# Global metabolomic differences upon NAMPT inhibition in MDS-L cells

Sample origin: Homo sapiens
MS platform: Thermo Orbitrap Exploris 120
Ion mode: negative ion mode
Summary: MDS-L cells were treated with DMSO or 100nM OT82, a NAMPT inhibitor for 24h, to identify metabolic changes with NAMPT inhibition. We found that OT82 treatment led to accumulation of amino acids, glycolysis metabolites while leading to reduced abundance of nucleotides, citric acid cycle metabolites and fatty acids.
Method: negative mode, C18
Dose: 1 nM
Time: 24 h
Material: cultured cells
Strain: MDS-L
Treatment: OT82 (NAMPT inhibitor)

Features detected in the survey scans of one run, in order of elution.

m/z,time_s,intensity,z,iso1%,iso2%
740.524,226,1.9e5,-,-,-
854.592,226,1.6e5,1,48,-
840.576,226,1.5e5,1,49,-
832.512,226,1.3e5,-,-,-
788.523,226,1.1e5,-,-,-
748.529,226,1.1e5,-,-,-
828.576,226,1.1e5,1,39,-
750.546,226,9.0e4,-,-,-
257.139,226,8.2e4,-,-,-
812.581,226,6.6e4,1,37,-
800.544,226,6.5e4,-,-,-
764.545,226,5.6e4,-,-,-
852.613,226,5.2e4,1,60,-
582.378,226,4.6e4,-,-,-
838.597,226,4.4e4,-,-,-
267.072,226,4.2e4,-,-,-
177.903,226,3.8e4,-,-,-
816.576,227,3.7e5,1,54,18
802.560,227,2.5e5,1,54,25
868.607,227,2.2e5,1,59,21
790.561,227,1.9e5,1,43,27
842.592,227,1.3e5,1,68,-
201.113,227,1.2e5,-,-,-
776.543,227,1.1e5,1,51,-
450.359,227,1.1e5,1,31,-
208.935,227,1.0e5,-,-,-
826.597,227,8.8e4,1,49,-
436.343,227,8.3e4,-,-,-
856.511,227,7.4e4,-,-,-
761.582,227,7.0e4,-,-,-
814.561,227,6.3e4,1,60,-
871.691,227,5.5e4,-,-,-
850.559,227,5.5e4,-,-,-
210.931,227,4.5e4,-,-,-
786.529,227,4.4e4,-,-,-
866.592,227,3.9e4,-,-,-
709.449,227,3.6e4,-,-,-
136.863,227,4.1e5,-,-,-
155.874,227,1.4e5,-,-,-
348.998,227,1.3e5,-,-,-
